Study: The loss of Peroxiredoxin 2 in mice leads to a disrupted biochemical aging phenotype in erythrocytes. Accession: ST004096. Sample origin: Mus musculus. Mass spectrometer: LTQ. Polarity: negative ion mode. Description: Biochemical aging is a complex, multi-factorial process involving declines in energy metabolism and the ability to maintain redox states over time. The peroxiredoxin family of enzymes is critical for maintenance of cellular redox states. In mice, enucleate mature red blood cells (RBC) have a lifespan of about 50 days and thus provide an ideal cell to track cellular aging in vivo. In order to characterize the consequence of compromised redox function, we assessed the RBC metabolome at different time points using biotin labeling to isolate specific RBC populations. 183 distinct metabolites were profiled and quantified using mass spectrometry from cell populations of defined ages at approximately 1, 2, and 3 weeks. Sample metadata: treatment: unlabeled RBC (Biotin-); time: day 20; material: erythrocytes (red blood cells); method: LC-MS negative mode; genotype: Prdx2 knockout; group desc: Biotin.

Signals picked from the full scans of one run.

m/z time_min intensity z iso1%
338.8 5.30 2.2e5 1 17
299.3 5.30 1.4e5 1 28
399.1 5.31 5.5e4 1 31
359.1 5.31 4.8e4 - -
383.1 5.31 4.2e4 - -
275.2 5.31 2.2e4 - -
360.4 5.31 2.2e4 - -
385.2 5.32 1.7e5 1 26
409.3 5.32 8.0e4 1 39
428.4 5.32 4.3e4 1 46
384.4 5.32 4.3e4 - -
311.2 5.32 2.7e5 1 17
372.8 5.32 7.0e4 1 28
233.3 5.32 1.8e4 - -
389.2 5.32 1.7e4 - -
324.3 5.33 4.9e4 - -
420.7 5.33 2.9e4 - -
309.3 5.33 1.7e4 - -
254.4 5.34 1.4e7 1 14
509.3 5.34 5.2e5 1 24
508.3 5.34 2.8e5 - -
299.4 5.34 1.4e5 - -
421.4 5.34 1.1e5 1 23
321.3 5.34 5.0e4 - -
239.3 5.34 3.9e4 1 28
459.4 5.34 2.7e4 - -
171.3 5.34 2.6e4 - -
310.6 5.34 1.8e4 - -
504.9 5.34 1.8e4 - -
119.2 5.34 1.7e4 - -
253.5 5.35 4.3e6 - -
252.5 5.35 7.6e5 - -
300.2 5.35 2.1e5 - -
352.9 5.35 1.6e5 1 14
251.5 5.35 1.3e5 - -
507.4 5.35 1.3e5 - -
506.4 5.35 7.0e4 - -
250.4 5.35 6.6e4 - -
468.3 5.35 4.0e4 - -
481.3 5.35 3.5e4 - -
367.3 5.35 1.8e4 - -
833.8 5.35 1.8e4 - -
470.3 5.35 1.7e4 - -
314.3 5.35 1.7e4 - -
227.3 5.35 1.9e6 1 16
291.2 5.35 1.8e5 1 18
482.1 5.35 8.8e4 1 24
272.9 5.35 5.2e4 - -
298.5 5.35 2.4e4 - -
330.7 5.36 2.6e4 - -
653.3 5.36 2.2e4 - -
372.4 5.36 1.9e4 - -
217.2 5.36 1.9e4 - -
352.0 5.36 1.8e4 - -
277.2 5.36 3.2e5 1 23
248.3 5.36 2.3e4 - -
423.3 5.36 2.1e4 - -
322.6 5.36 1.7e4 - -
301.3 5.37 2.8e5 1 21
656.5 5.37 1.8e4 - -
325.2 5.38 3.4e5 1 23
386.6 5.38 8.5e4 1 16
568.2 5.38 1.0e5 1 27
293.3 5.38 4.9e4 1 22
398.4 5.38 2.6e4 - -
437.4 5.38 2.0e4 - -
335.4 5.38 1.7e4 - -
544.2 5.39 2.3e5 1 31
619.3 5.39 9.6e4 1 30
453.4 5.39 2.4e4 - -
520.4 5.39 1.8e4 - -
253.3 5.39 5.9e5 - -
555.3 5.39 3.5e4 - -
489.3 5.39 2.5e4 1 28
429.3 5.39 2.5e4 - -
243.3 5.39 2.4e4 - -
556.4 5.39 2.2e4 - -
355.1 5.39 2.0e4 - -
305.3 5.40 1.5e5 1 16
269.3 5.40 5.7e4 - -
366.8 5.40 5.3e4 1 39
271.4 5.40 4.6e4 1 23
531.3 5.40 3.4e4 1 42
270.4 5.41 4.7e4 - -
653.4 5.41 2.6e4 1 32
636.7 5.41 2.3e4 - -
309.3 5.41 2.0e4 - -
241.3 5.41 7.8e5 1 18
570.3 5.41 2.6e4 - -
372.9 5.41 2.4e4 - -
858.5 5.41 2.3e4 - -
327.3 5.42 4.3e5 1 21
481.3 5.42 4.0e5 1 39
343.2 5.42 4.5e4 - -
499.3 5.42 1.7e4 - -
303.3 5.42 2.1e6 1 20
348.8 5.42 9.2e4 - -
606.7 5.42 3.8e4 1 40
404.4 5.42 3.5e4 - -
394.3 5.42 3.4e4 1 35
